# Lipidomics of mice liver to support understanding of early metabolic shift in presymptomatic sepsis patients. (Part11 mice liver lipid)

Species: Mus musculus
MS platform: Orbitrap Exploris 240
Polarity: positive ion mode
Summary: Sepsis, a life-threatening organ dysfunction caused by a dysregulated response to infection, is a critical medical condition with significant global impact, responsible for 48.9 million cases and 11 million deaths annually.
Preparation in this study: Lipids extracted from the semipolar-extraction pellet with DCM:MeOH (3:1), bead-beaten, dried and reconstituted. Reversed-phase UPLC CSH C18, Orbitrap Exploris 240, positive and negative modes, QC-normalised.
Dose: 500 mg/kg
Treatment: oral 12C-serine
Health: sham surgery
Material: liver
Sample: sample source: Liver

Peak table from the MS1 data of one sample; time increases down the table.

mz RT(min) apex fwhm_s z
679.671 13.49 1.7e5 3 -
1343.492 13.49 1.7e5 3 -
1402.032 13.49 1.5e5 3 -
464.374 13.49 1.3e5 11 -
1373.264 13.49 1.2e5 3 -
792.022 13.50 3.3e5 5 -
1125.034 13.50 2.9e5 3 -
911.346 13.50 2.1e5 7 2
1078.200 13.50 2.0e5 7 -
1136.440 13.50 1.9e5 5 -
1125.234 13.50 1.8e5 4 -
808.891 13.50 1.7e5 4 -
940.698 13.50 1.6e5 5 -
1124.634 13.50 1.5e5 4 -
837.621 13.50 1.4e5 4 -
1387.524 13.50 1.2e5 4 -
226.952 13.50 1.2e5 9 -
892.497 13.50 1.2e5 5 -
936.568 13.50 1.2e5 6 -
1136.241 13.50 1.1e5 5 -
569.433 13.51 9.5e5 8 1
590.551 13.51 3.9e5 7 1
1148.450 13.51 2.8e5 3 -
1136.642 13.51 2.7e5 5 -
969.734 13.51 2.6e5 9 -
969.556 13.51 2.1e5 4 -
850.671 13.51 2.1e5 7 1
1136.844 13.51 2.0e5 3 -
1125.434 13.51 1.8e5 4 -
950.039 13.51 1.8e5 3 3
825.330 13.51 1.8e5 4 3
1137.041 13.51 1.7e5 4 -
959.713 13.51 1.7e5 5 3
1124.832 13.51 1.7e5 5 -
817.040 13.51 1.6e5 4 -
940.534 13.51 1.5e5 5 3
784.016 13.51 1.5e5 6 -
1416.546 13.51 1.5e5 3 -
949.875 13.51 1.4e5 4 2
950.541 13.51 1.4e5 5 -
824.653 13.52 6.7e5 5 1
629.512 13.52 6.1e5 4 1
576.535 13.52 6.0e5 8 1
624.556 13.52 5.3e5 4 1
645.486 13.52 3.4e5 4 1
475.415 13.52 2.6e5 5 -
1159.859 13.52 2.3e5 3 -
1171.466 13.52 2.3e5 4 -
825.475 13.52 2.1e5 5 -
825.188 13.52 1.9e5 3 -
806.608 13.52 1.8e5 7 -
842.059 13.52 1.8e5 2 -
1148.049 13.52 1.8e5 3 -
1160.058 13.52 1.7e5 3 -
724.041 13.52 1.4e5 7 -
553.459 13.52 1.3e5 7 -
1171.263 13.52 1.3e5 3 -
652.587 13.52 1.2e5 3 -
1431.055 13.52 1.2e5 3 -
224.956 13.52 1.1e5 9 -
728.619 13.53 4.3e5 3 1
833.765 13.53 1.8e5 3 -
1008.417 13.53 1.7e5 4 -
1182.875 13.53 1.7e5 3 -
731.799 13.53 1.6e5 3 -
1194.683 13.53 1.5e5 3 -
744.625 13.53 1.3e5 5 -
959.881 13.53 1.2e5 5 -
988.733 13.53 1.2e5 4 -
858.498 13.53 1.1e5 3 -
714.603 13.54 5.4e5 4 1
614.551 13.54 4.5e5 4 1
563.444 13.54 4.3e5 5 1
523.451 13.54 2.8e5 4 1
712.586 13.54 2.3e5 3 -
1148.250 13.54 2.0e5 5 -
1206.091 13.54 2.0e5 3 -
600.535 13.54 1.9e5 3 -
1183.075 13.54 1.6e5 3 -
988.903 13.54 1.5e5 4 -
1217.899 13.54 1.5e5 5 -
1206.291 13.54 1.3e5 3 -
1195.084 13.54 1.2e5 3 -
356.909 13.54 1.1e5 8 -
786.601 13.55 3.9e5 20 -
586.521 13.55 2.0e5 3 -
541.462 13.55 1.9e5 3 -
812.612 13.55 1.5e5 4 -
998.408 13.55 1.4e5 3 -
768.556 13.55 1.4e5 6 -
778.581 13.55 1.3e5 3 -
979.060 13.55 1.3e5 3 -
978.760 13.56 2.3e5 22 -
770.649 13.56 1.7e5 3 -
734.524 13.56 1.6e5 3 -
1017.755 13.56 1.3e5 3 2
794.643 13.56 1.3e5 8 -
716.437 13.56 1.3e5 9 -
718.541 13.56 1.2e5 3 -
941.704 13.56 1.1e5 7 -
632.598 13.58 4.7e5 4 1
655.527 13.58 4.1e5 4 -
650.571 13.58 3.3e5 5 1
844.645 13.58 2.8e5 5 1
671.502 13.58 2.5e5 5 -
1027.595 13.58 2.3e5 5 -
849.598 13.58 2.1e5 6 -
1017.924 13.58 1.9e5 3 -
753.062 13.58 1.5e5 19 -
875.651 13.58 1.5e5 7 -
693.541 13.59 6.7e5 4 1
965.624 13.59 5.1e5 5 1
780.591 13.59 4.9e5 5 -
701.409 13.59 3.8e5 26 1
971.643 13.59 3.7e5 5 -
654.579 13.59 3.5e5 4 -
338.342 13.59 3.3e5 36 -
826.668 13.59 3.2e5 5 -
1056.617 13.59 2.9e5 6 -
1033.612 13.59 2.3e5 5 -
1206.491 13.59 1.4e5 5 -
536.166 13.59 1.4e5 29 -
903.654 13.60 1.2e6 5 1
836.168 13.60 7.1e5 3 -
688.585 13.60 6.8e5 5 1
832.657 13.60 4.1e5 3 2
890.660 13.60 3.8e5 5 -
893.625 13.60 3.8e5 5 1
866.652 13.60 3.3e5 5 2
920.643 13.60 3.0e5 4 -
934.637 13.60 2.6e5 3 -
652.551 13.60 2.1e5 5 -
716.617 13.60 2.0e5 3 -
643.485 13.60 1.8e5 8 -
952.579 13.60 1.7e5 5 -
565.354 13.60 1.7e5 8 -
222.113 13.60 1.3e5 16 -
897.634 13.61 7.8e5 5 1
203.086 13.61 5.2e5 5 -
426.320 13.61 4.5e5 5 2
951.635 13.61 3.4e5 5 1
1146.325 13.61 3.3e5 4 -
964.780 13.61 3.1e5 29 1
332.331 13.61 2.0e5 6 -
614.409 13.61 1.8e5 22 -
554.175 13.61 1.7e5 16 -
1039.628 13.61 1.6e5 7 -
686.202 13.61 1.6e5 14 -
1034.679 13.61 1.5e5 16 -
227.449 13.61 1.5e5 6 -
825.622 13.62 8.5e5 3 1
800.653 13.62 7.5e5 4 1
877.639 13.62 5.9e5 5 1
1147.327 13.62 3.8e5 4 1
822.656 13.62 2.8e5 4 2
812.613 13.62 2.7e5 3 -
925.619 13.62 2.5e5 4 -
933.634 13.62 2.1e5 5 -
678.567 13.62 1.7e5 5 -
806.568 13.62 1.5e5 6 -
923.643 13.62 1.4e5 3 -
203.424 13.62 1.1e5 4 -
790.631 13.63 1.1e6 5 1
371.240 13.63 6.3e5 14 1
871.622 13.63 4.6e5 5 -
839.631 13.63 3.9e5 5 1
838.629 13.63 3.9e5 5 -
864.644 13.63 2.5e5 6 -
883.647 13.63 2.3e5 7 -
980.595 13.63 1.9e5 8 -
945.627 13.63 1.8e5 3 -
950.726 13.63 1.8e5 3 -
387.214 13.63 1.5e5 6 -
740.221 13.63 1.3e5 16 -
550.629 13.63 1.3e5 20 -
814.284 13.64 7.5e5 4 1
659.483 13.64 5.3e5 4 1
693.568 13.64 5.1e5 3 1
1253.945 13.64 3.0e5 3 -
907.620 13.64 2.3e5 3 -
371.101 13.64 2.2e5 165 -
939.611 13.64 2.0e5 6 -
413.311 13.64 2.0e5 4 -
979.764 13.64 2.0e5 24 -
425.363 13.64 1.9e5 8 -
789.575 13.64 1.4e5 9 -
419.316 13.64 1.2e5 3 -
628.588 13.65 7.6e5 4 1
723.531 13.65 7.2e5 61 -
653.466 13.65 3.1e5 3 -
857.635 13.65 2.1e5 5 -
569.514 13.65 2.1e5 3 -
1006.720 13.65 1.3e5 33 -
615.576 13.66 3.4e5 3 -
464.374 13.66 1.4e5 6 -
356.909 13.66 1.1e5 5 -
651.531 13.67 2.1e5 4 -
716.437 13.67 1.9e5 19 -
992.811 13.67 1.9e5 22 1
742.628 13.67 1.7e5 8 -
